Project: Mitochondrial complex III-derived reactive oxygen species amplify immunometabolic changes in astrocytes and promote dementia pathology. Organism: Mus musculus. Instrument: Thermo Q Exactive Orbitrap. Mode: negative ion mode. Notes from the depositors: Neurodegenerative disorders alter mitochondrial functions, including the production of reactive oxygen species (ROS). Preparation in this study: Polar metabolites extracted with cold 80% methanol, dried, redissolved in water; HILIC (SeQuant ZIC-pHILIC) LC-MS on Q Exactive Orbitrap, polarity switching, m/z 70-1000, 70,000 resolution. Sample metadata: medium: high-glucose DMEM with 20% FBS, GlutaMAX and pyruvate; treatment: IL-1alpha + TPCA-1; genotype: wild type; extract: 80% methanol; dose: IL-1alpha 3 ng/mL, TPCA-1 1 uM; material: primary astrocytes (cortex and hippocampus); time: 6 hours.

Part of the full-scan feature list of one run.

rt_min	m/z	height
11.28	306.091	6.3e5
11.32	635.144	5.2e5
11.34	155.002	1.3e6
11.34	328.058	9.4e5
11.34	324.093	6.9e5
11.34	403.059	4.3e5
11.36	304.115	5.7e6
11.36	160.061	5.1e5
11.38	141.017	1.6e6
11.38	118.051	6.8e5
11.42	247.093	5.3e6
11.44	593.143	6.5e5
11.46	146.046	1.4e8
11.46	102.056	3.3e6
11.46	161.065	7.6e5
11.46	315.068	5.4e5
11.48	128.035	1.2e7
11.48	315.081	1.6e6
11.48	147.043	5.3e5
11.48	122.025	4.7e5
11.48	130.087	4.5e5
11.50	146.053	6.5e5
11.50	308.098	6.0e5
11.52	286.060	1.7e7
11.52	166.018	1.2e6
11.56	116.072	6.4e5
11.56	329.096	5.9e5
11.58	160.061	3.0e7
11.58	218.067	8.8e5
11.60	155.001	1.4e6
11.60	142.051	1.3e6
11.68	132.030	6.0e7
11.68	133.033	2.8e6
11.68	110.985	1.4e6
11.68	88.040	1.1e6
11.68	287.049	8.1e5
11.68	115.004	8.1e5
11.68	231.062	7.0e5
11.70	114.019	5.7e5
11.70	188.962	4.7e5
11.72	155.002	1.4e6
11.72	217.083	5.6e5
11.76	188.056	1.7e6
11.78	261.072	1.0e6
11.80	194.906	1.0e6
11.82	161.045	3.4e6
11.84	273.038	2.2e7
11.86	141.017	2.3e6
11.88	162.041	1.4e7
11.88	144.030	5.3e6
11.88	350.089	2.1e6
11.88	266.014	8.8e5
11.88	349.093	5.6e5
11.90	215.033	2.9e7
11.90	179.056	2.7e7
11.90	201.025	2.7e6
11.90	112.999	7.7e5
11.90	78.959	6.3e5
11.90	225.061	5.9e5
11.90	116.928	5.6e5
11.90	278.981	5.0e5
11.90	291.048	4.7e5
11.92	239.077	3.6e7
11.92	155.002	1.4e6
11.92	283.029	6.8e5
11.92	95.976	5.0e5
11.94	367.105	3.0e6
11.94	320.075	8.9e5
11.94	131.035	5.1e5
11.96	140.012	8.3e6
11.96	203.067	1.0e6
11.96	366.108	8.2e5
11.96	275.125	8.2e5
11.96	351.069	7.1e5
11.96	334.054	5.9e5
11.96	222.015	5.1e5
11.98	171.006	2.1e7
11.98	196.072	1.7e6
11.98	258.038	1.2e6
12.01	155.002	1.3e6
12.01	233.078	9.7e5
12.01	361.007	5.1e5
12.03	248.983	1.7e6
12.03	78.959	1.0e6
12.03	343.019	8.0e5
12.03	290.099	6.5e5
12.03	212.962	5.9e5
12.03	326.961	4.6e5
12.05	174.040	2.8e7
12.05	130.051	7.9e5
12.07	119.035	2.8e6
12.07	155.002	1.3e6
12.07	468.129	1.0e6
12.07	221.060	8.0e5
12.09	131.035	1.2e6
12.11	426.022	2.8e6
12.11	421.064	1.6e6
12.13	210.028	1.5e7
12.13	192.018	1.7e6
12.13	78.959	1.6e6
12.13	232.010	5.9e5
12.17	613.139	2.4e6
12.21	246.968	1.1e6
12.23	398.955	6.8e5
12.23	417.037	6.2e5
12.25	338.988	4.6e6
12.25	302.533	1.9e6
12.25	360.016	1.2e6
12.25	247.039	7.5e5
12.25	268.916	5.1e5
12.25	628.055	4.6e5
12.27	606.074	2.2e7
12.27	115.040	7.2e5
12.27	333.059	7.0e5
12.27	326.934	4.9e5
12.29	96.969	1.8e7
12.29	168.990	5.8e6
12.29	159.030	5.4e6
12.31	266.967	6.1e6
12.31	364.944	1.2e6
12.31	229.011	1.1e6
12.31	326.988	6.9e5
12.33	147.030	3.2e6
12.33	402.994	1.6e6
12.35	174.947	3.3e6
12.35	98.974	2.7e6
12.37	216.928	1.0e6
12.37	129.019	6.4e5
12.37	176.924	5.4e5
12.39	78.959	2.0e7
12.39	117.019	9.4e6
12.39	132.946	3.7e6
12.39	158.925	2.6e6
12.39	191.020	1.5e6
12.39	586.853	8.1e5
12.41	194.946	5.0e8
12.41	96.969	2.8e8
12.41	176.936	2.0e8
12.41	292.923	1.1e8
12.41	390.900	9.6e6
12.41	488.876	1.9e6
12.41	314.905	1.7e6
12.41	412.869	8.5e5
12.41	122.025	5.0e5
12.43	134.943	1.3e6
12.43	156.990	7.3e5
12.43	684.830	5.7e5
12.45	78.959	2.0e7
12.45	96.967	4.9e6
12.45	132.946	3.6e6
12.45	96.966	2.1e6
12.45	96.967	2.1e6
12.45	176.929	1.6e6
12.45	194.934	1.6e6
12.45	176.928	1.5e6
12.45	334.879	1.3e6
12.45	96.965	9.2e5
12.45	292.906	7.6e5
12.45	195.016	5.7e5
12.47	112.040	2.8e6
12.47	190.018	2.5e6
12.47	287.994	1.5e6
12.47	254.913	9.5e5
12.49	96.973	2.0e6
12.49	194.959	1.4e6
12.51	194.956	2.8e6
12.51	152.996	8.7e5
12.51	176.945	8.7e5
12.51	238.981	4.5e5
12.53	175.025	1.4e6
12.55	414.845	5.7e6
12.55	512.822	4.9e6
12.55	398.885	8.0e5
12.55	221.066	5.8e5
12.57	113.024	4.5e5
12.59	96.969	1.8e8
12.61	128.035	4.7e6
12.61	127.015	4.7e5
12.63	259.022	1.3e6
12.63	124.040	9.3e5
12.63	356.999	7.2e5
12.67	89.024	1.8e6
12.67	178.972	6.5e5
12.74	610.799	7.6e5
12.76	155.002	1.1e6
12.76	289.115	7.0e5
12.80	196.894	2.7e6
12.80	124.040	9.7e5
12.80	133.014	6.0e5
12.80	122.025	5.1e5
12.82	163.025	2.7e6
12.82	117.019	1.2e6
12.84	412.882	1.3e6
12.86	145.014	1.5e7
12.86	101.024	3.6e6
12.94	289.033	4.6e5
13.03	238.976	1.6e6
13.03	184.001	8.5e5
13.03	133.008	6.0e5
13.05	230.991	7.5e5
